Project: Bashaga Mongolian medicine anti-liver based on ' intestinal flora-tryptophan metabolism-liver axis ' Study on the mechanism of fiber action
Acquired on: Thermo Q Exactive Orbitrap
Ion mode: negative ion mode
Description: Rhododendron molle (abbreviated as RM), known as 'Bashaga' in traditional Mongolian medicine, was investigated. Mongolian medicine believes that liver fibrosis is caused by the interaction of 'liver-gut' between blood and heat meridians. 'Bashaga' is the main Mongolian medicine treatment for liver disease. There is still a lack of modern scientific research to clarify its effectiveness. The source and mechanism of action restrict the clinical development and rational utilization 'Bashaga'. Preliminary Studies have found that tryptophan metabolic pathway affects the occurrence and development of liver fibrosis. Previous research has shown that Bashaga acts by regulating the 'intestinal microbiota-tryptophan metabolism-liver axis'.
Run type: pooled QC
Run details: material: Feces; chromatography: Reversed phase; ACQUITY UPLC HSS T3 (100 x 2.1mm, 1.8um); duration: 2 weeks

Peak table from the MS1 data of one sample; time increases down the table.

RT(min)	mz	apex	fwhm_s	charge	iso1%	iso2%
0.12	326.8465	1.1e5	53	-	-	-
0.20	309.8563	1.3e5	53	-	-	-
0.45	182.9186	4.7e4	56	-	-	-
0.48	263.8662	5.2e4	50	-	-	-
0.48	188.9324	2.7e4	30	-	-	-
0.55	366.7762	7.0e4	50	-	-	-
0.55	343.8366	5.9e4	53	-	-	-
0.55	245.9031	5.7e4	47	-	-	-
0.55	395.7919	2.6e4	17	-	-	-
0.55	230.8631	2.5e4	45	-	-	-
0.55	209.9347	2.2e4	17	-	-	-
0.59	243.8862	2.5e4	32	-	-	-
0.63	247.8923	1.7e5	54	-	-	-
0.63	305.8404	3.4e4	26	-	-	-
0.73	337.8765	2.4e4	45	-	-	-
0.73	220.8726	2.3e4	30	-	-	-
0.81	307.8559	2.4e5	54	-	-	-
0.81	249.8917	4.9e4	52	-	-	-
0.84	308.8639	3.1e4	13	-	-	-
0.84	424.7830	2.5e4	20	-	-	-
0.88	146.9376	5.1e5	56	-	-	-
0.88	102.9475	1.3e5	50	-	-	-
0.88	216.8804	9.2e4	56	-	-	-
0.88	244.8966	6.8e4	52	-	-	-
0.95	292.8964	3.9e5	8	-	-	-
0.95	136.8905	3.3e5	13	-	-	-
0.95	197.8890	7.4e4	39	-	-	-
0.98	322.9167	4.6e5	8	-	-	-
0.98	280.9416	4.5e5	8	-	-	-
0.98	148.9487	3.8e5	10	-	-	-
0.98	230.9085	3.5e5	10	-	-	-
0.98	344.8890	2.8e5	6	-	-	-
0.98	503.8667	2.6e5	8	-	-	-
0.98	147.9727	2.5e5	10	-	-	-
0.98	458.8696	2.3e5	8	-	-	-
0.98	316.8942	2.2e5	8	-	-	-
0.98	460.8672	1.8e5	6	-	-	-
0.98	414.8605	1.7e5	12	-	-	-
0.98	305.9107	1.7e5	8	-	-	-
0.98	321.8988	1.6e5	8	-	-	-
0.98	286.9209	1.6e5	8	-	-	-
0.98	150.9459	1.6e5	10	-	-	-
0.98	413.8649	1.6e5	8	-	-	-
0.98	428.8402	1.2e5	15	-	-	-
0.98	303.9118	1.1e5	8	-	-	-
0.98	102.9874	1.0e5	12	-	-	-
0.98	178.9482	8.8e4	17	-	-	-
0.98	320.8863	5.9e4	39	-	-	-
1.02	293.9442	5.1e5	8	-	-	-
1.02	216.9686	4.1e5	8	-	-	-
1.02	375.9344	3.8e5	8	-	-	-
1.02	131.9833	3.7e5	12	-	-	-
1.02	376.9101	3.7e5	8	-	-	-
1.02	421.9048	3.6e5	8	-	-	-
1.02	304.9152	3.4e5	13	-	-	-
1.02	156.9619	3.4e5	10	-	-	-
1.02	234.9348	3.3e5	8	-	-	-
1.02	270.9433	3.3e5	8	-	-	-
1.02	266.9247	2.9e5	8	-	-	-
1.02	443.9093	2.5e5	8	-	-	-
1.02	236.9322	1.8e5	8	-	-	-
1.02	292.9297	1.7e5	8	-	-	-
1.02	256.9639	1.4e5	8	-	-	-
1.05	276.9140	2.2e5	12	-	-	-
1.05	131.9776	1.7e5	8	-	-	-
1.05	459.8707	1.2e5	8	-	-	-
1.09	116.9196	4.6e5	12	-	-	-
1.09	622.8507	4.2e5	10	-	-	-
1.09	492.8952	4.1e5	6	-	-	-
1.09	100.9323	2.6e5	11	-	-	-
1.09	228.9691	1.8e5	12	-	-	-
1.12	362.9409	4.8e5	8	-	-	-
1.12	248.9601	4.6e5	11	-	-	-
1.12	258.9171	3.0e5	6	-	-	-
1.12	190.9277	2.9e5	11	-	-	-
1.12	327.9176	2.7e5	8	-	-	-
1.12	130.9565	2.7e5	8	-	-	-
1.12	259.9299	2.3e5	6	-	-	-
1.16	411.8790	5.0e5	13	-	-	-
1.16	145.9487	5.0e5	8	-	-	-
1.16	192.9282	6.4e4	8	-	-	-
1.19	154.0612	5.2e5	10	-	-	-
1.19	173.1036	3.7e5	10	-	-	-
1.19	137.0234	3.3e4	12	-	-	-
1.23	104.0341	5.3e5	6	-	-	-
1.23	146.9649	4.6e5	8	-	-	-
1.23	307.1512	1.0e5	13	-	-	-
1.26	124.0062	4.8e5	10	-	-	-
1.26	317.1466	3.6e5	10	-	-	-
1.26	269.9413	3.5e5	12	-	-	-
1.26	175.0716	3.2e5	12	-	-	-
1.26	219.8449	3.1e5	10	-	-	-
1.26	204.0039	3.0e5	6	-	-	-
1.26	134.8638	2.9e5	6	-	-	-
1.26	242.0515	2.6e5	14	-	-	-
1.26	168.0269	2.6e5	6	-	-	-
1.26	302.1356	2.5e5	12	-	-	-
1.26	154.0169	2.4e5	10	-	-	-
1.26	219.9780	2.3e5	6	-	-	-
1.26	221.8419	1.9e5	8	-	-	-
